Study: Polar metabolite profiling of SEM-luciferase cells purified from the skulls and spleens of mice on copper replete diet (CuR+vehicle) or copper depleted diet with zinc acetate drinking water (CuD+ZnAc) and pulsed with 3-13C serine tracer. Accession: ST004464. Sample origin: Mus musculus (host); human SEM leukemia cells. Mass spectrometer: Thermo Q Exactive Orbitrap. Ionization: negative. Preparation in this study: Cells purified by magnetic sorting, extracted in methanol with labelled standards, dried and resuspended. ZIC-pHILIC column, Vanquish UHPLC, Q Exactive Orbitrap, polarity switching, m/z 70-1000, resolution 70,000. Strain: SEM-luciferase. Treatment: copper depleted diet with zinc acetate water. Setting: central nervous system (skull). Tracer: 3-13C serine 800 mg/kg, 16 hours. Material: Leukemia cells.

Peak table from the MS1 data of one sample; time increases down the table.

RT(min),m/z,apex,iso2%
8.89,708.106,6.2e5,-
8.89,331.051,5.8e5,-
8.89,287.050,5.7e5,-
8.89,428.951,5.7e5,-
8.89,133.027,4.5e5,-
8.91,718.115,1.9e6,-
8.91,862.159,1.4e6,-
8.91,835.138,1.3e6,-
8.91,335.063,8.5e5,-
8.91,437.084,7.0e5,-
8.91,240.052,4.9e5,-
8.91,76.238,4.4e5,-
8.91,276.988,4.3e5,-
8.93,251.526,3.5e6,-
8.93,153.990,1.8e6,-
8.93,154.002,1.5e6,-
8.93,114.020,1.3e6,-
8.93,336.328,1.2e6,-
8.93,508.056,1.2e6,-
8.93,427.959,1.2e6,-
8.93,154.012,1.1e6,-
8.93,105.997,1.1e6,-
8.93,205.036,9.8e5,-
8.93,628.073,9.1e5,-
8.93,315.042,7.1e5,-
8.93,196.071,6.4e5,-
8.93,125.995,6.0e5,-
8.93,76.237,3.9e5,-
8.95,226.084,2.1e6,-
8.95,286.051,1.7e6,-
8.95,453.090,1.4e6,-
8.95,258.985,1.3e6,-
8.95,198.986,1.2e6,-
8.95,205.529,1.1e6,-
8.95,342.558,7.4e5,-
8.95,252.526,6.5e5,-
8.95,214.084,6.2e5,-
8.95,157.062,5.6e5,-
8.95,145.051,5.2e5,-
8.95,477.069,5.2e5,-
8.95,337.079,4.7e5,-
8.95,76.017,4.6e5,-
8.95,366.971,4.2e5,-
8.97,175.092,1.5e6,-
8.97,154.994,9.0e5,-
8.97,175.038,6.9e5,-
8.97,198.061,6.4e5,-
8.97,270.074,6.3e5,-
8.97,91.717,5.5e5,-
8.97,170.010,4.3e5,-
8.97,197.912,4.2e5,-
8.97,246.043,3.9e5,-
8.97,201.041,3.8e5,-
8.99,197.057,2.5e6,-
8.99,227.961,1.9e6,-
8.99,160.008,1.1e6,-
8.99,125.766,5.7e5,-
8.99,355.089,5.5e5,-
8.99,326.027,5.5e5,-
8.99,153.067,5.5e5,-
8.99,405.069,5.1e5,-
8.99,804.116,4.8e5,-
8.99,141.031,3.5e5,-
9.01,175.019,3.8e6,-
9.01,503.017,1.6e6,-
9.01,260.072,1.3e6,-
9.01,252.022,1.3e6,-
9.01,203.050,9.3e5,-
9.01,193.008,5.7e5,-
9.01,459.066,5.7e5,-
9.01,169.062,4.7e5,-
9.01,130.088,4.1e5,-
9.01,84.009,3.8e5,-
9.01,297.083,3.4e5,-
9.01,283.067,3.2e5,-
9.03,507.063,2.5e6,-
9.03,153.991,1.8e6,-
9.03,858.140,1.6e6,-
9.03,259.985,1.4e6,-
9.03,170.999,1.2e6,-
9.03,530.105,1.1e6,-
9.03,179.046,1.1e6,-
9.03,183.971,9.0e5,-
9.03,346.103,8.4e5,-
9.03,154.048,5.6e5,-
9.03,229.036,4.1e5,-
9.03,75.010,3.8e5,-
9.03,503.358,3.1e5,-
9.05,78.959,3.2e6,-
9.05,176.993,2.5e6,-
9.05,697.055,1.3e6,-
9.05,171.014,1.1e6,-
9.05,857.064,6.3e5,-
9.05,153.946,5.6e5,-
9.05,228.052,5.5e5,-
9.07,526.087,8.5e5,-
9.07,611.148,7.1e5,-
9.07,472.064,6.0e5,-
9.07,152.036,5.4e5,-
9.07,97.041,4.8e5,-
9.07,143.108,3.0e5,-
9.08,676.076,3.4e6,-
9.08,354.074,3.1e6,-
9.08,393.049,1.9e6,-
9.08,177.993,1.7e6,-
9.08,566.981,1.4e6,-
9.08,365.003,8.9e5,-
9.08,495.081,6.8e5,-
9.08,558.066,5.8e5,-
9.08,207.030,5.4e5,-
9.08,525.012,5.3e5,-
9.08,152.996,5.2e5,-
9.08,467.086,4.8e5,-
9.08,296.022,4.0e5,-
9.08,536.063,2.8e5,-
9.10,356.994,3.7e6,-
9.10,78.959,2.7e6,-
9.10,192.988,1.8e6,-
9.10,369.022,1.4e6,-
9.10,348.043,1.4e6,-
9.10,446.035,1.2e6,-
9.10,334.127,1.1e6,-
9.10,142.981,4.7e5,-
9.10,112.041,4.6e5,-
9.10,287.041,4.1e5,-
9.10,382.966,3.7e5,-
9.10,85.004,3.7e5,-
9.10,248.984,3.3e5,-
9.10,181.015,3.3e5,-
9.10,202.036,3.2e5,-
9.12,229.012,1.4e6,-
9.12,546.101,1.1e6,-
9.12,162.041,6.2e5,-
9.12,319.032,4.5e5,-
9.12,311.063,4.5e5,-
9.14,385.017,7.9e5,-
9.14,297.883,6.9e5,-
9.14,841.122,3.9e5,-
9.16,289.030,8.7e5,-
9.16,200.021,5.0e5,-
9.16,236.078,4.3e5,-
9.16,124.994,2.9e5,-
9.16,231.956,2.8e5,-
9.18,219.051,6.0e5,-
9.18,177.495,5.4e5,-
9.18,115.040,4.6e5,-
9.18,323.015,3.7e5,-
9.18,199.025,2.9e5,-
9.20,381.045,4.0e6,-
9.20,80.965,2.0e6,-
9.20,495.043,1.6e6,-
9.20,509.070,1.4e6,-
9.20,249.062,1.2e6,-
9.20,275.041,9.8e5,-
9.20,173.497,7.9e5,-
9.20,259.023,7.8e5,-
9.20,659.117,6.4e5,-
9.20,392.053,6.3e5,-
9.20,229.987,6.3e5,-
9.20,248.078,5.1e5,-
9.20,663.135,4.4e5,-
9.20,232.946,3.5e5,-
9.20,520.123,3.1e5,-
9.20,827.095,3.0e5,-
9.20,407.045,2.8e5,-
9.20,230.959,2.7e5,-
9.22,218.031,2.6e6,-
9.22,152.989,2.2e6,-
9.22,127.999,1.4e6,-
9.22,513.089,8.2e5,-
9.22,205.160,8.2e5,-
9.22,125.047,8.0e5,-
9.22,213.002,6.8e5,-
9.22,511.076,6.7e5,-
9.22,116.983,6.1e5,-
9.22,327.034,3.4e5,-
9.22,84.009,3.2e5,-
9.22,200.998,2.6e5,-
9.24,295.886,8.0e5,-
9.24,156.031,5.8e5,-
9.24,129.014,5.7e5,-
9.24,137.941,5.0e5,-
9.24,100.986,4.5e5,-
9.26,348.002,1.9e6,-
9.26,392.097,4.8e5,-
9.26,347.004,4.6e5,-
9.26,389.035,4.0e5,-
9.28,529.084,2.6e6,-
9.28,265.057,2.1e6,-
9.28,175.017,1.4e6,-
9.28,499.062,1.3e6,-
9.28,679.132,1.1e6,-
9.28,198.986,9.8e5,-
9.28,598.037,9.2e5,-
9.28,647.067,6.0e5,-
9.28,697.142,4.8e5,-
9.28,312.086,4.6e5,-
9.28,268.087,3.3e5,-
9.29,750.064,1.6e6,-
9.29,127.999,1.3e6,-
